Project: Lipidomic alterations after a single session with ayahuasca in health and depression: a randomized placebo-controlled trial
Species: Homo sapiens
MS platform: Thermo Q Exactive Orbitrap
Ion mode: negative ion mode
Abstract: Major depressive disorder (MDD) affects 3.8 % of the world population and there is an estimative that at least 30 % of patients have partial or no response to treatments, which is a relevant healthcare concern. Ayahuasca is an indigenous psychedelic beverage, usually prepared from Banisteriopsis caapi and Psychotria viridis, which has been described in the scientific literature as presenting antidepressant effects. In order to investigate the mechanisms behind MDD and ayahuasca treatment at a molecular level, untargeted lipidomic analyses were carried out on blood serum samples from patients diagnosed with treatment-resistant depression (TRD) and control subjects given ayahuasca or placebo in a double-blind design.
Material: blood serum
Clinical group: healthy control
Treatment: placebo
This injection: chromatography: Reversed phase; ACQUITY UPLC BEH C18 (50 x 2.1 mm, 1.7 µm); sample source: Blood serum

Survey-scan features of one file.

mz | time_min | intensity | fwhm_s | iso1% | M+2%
412.8736 | 7.68 | 6.9e4 | 7 | - | -
331.1763 | 7.68 | 6.8e4 | 7 | - | -
146.9720 | 7.69 | 1.2e5 | 12 | - | -
316.9248 | 7.69 | 8.4e4 | 22 | - | -
187.1338 | 7.69 | 8.4e4 | 10 | - | -
389.1814 | 7.69 | 7.2e4 | 7 | - | -
253.1443 | 7.69 | 6.3e4 | 13 | - | -
131.0713 | 7.72 | 9.0e4 | 20 | - | -
572.8048 | 7.72 | 7.5e4 | 4 | - | -
433.2083 | 7.72 | 7.3e4 | 27 | - | -
333.1552 | 7.72 | 6.8e4 | 10 | - | -
418.9130 | 7.73 | 8.8e4 | 7 | - | -
178.0954 | 7.74 | 1.2e5 | 45 | - | -
233.9786 | 7.74 | 8.1e4 | 32 | - | -
100.9336 | 7.74 | 6.1e4 | 13 | - | -
470.2603 | 7.75 | 1.1e5 | 18 | - | -
271.1914 | 7.75 | 7.6e4 | 7 | - | -
123.0564 | 7.75 | 7.4e4 | 18 | - | -
654.8081 | 7.75 | 7.1e4 | 9 | - | -
430.8353 | 7.77 | 1.0e5 | 30 | - | -
290.9057 | 7.77 | 9.3e4 | 10 | - | -
246.9942 | 7.77 | 8.1e4 | 33 | - | -
508.8128 | 7.77 | 6.4e4 | 11 | - | -
257.1031 | 7.78 | 8.6e4 | 37 | - | -
490.8725 | 7.78 | 6.7e4 | 13 | - | -
183.0330 | 7.78 | 6.1e4 | 20 | - | -
298.2468 | 7.79 | 1.0e5 | 17 | - | -
165.0408 | 7.79 | 9.6e4 | 41 | - | -
234.9284 | 7.79 | 8.6e4 | 9 | - | -
352.9488 | 7.80 | 1.1e5 | 10 | - | -
410.1625 | 7.80 | 9.3e4 | 16 | - | -
599.2144 | 7.80 | 7.1e4 | 7 | - | -
186.1580 | 7.80 | 6.6e4 | 8 | - | -
355.9777 | 7.81 | 3.9e5 | 155 | - | -
125.9003 | 7.81 | 1.3e5 | 9 | - | -
304.9642 | 7.81 | 1.1e5 | 38 | - | -
325.3113 | 7.83 | 1.4e5 | 4 | - | -
127.0764 | 7.83 | 9.8e4 | 4 | - | -
169.0169 | 7.83 | 9.0e4 | 55 | - | -
153.0921 | 7.83 | 7.5e4 | 16 | - | -
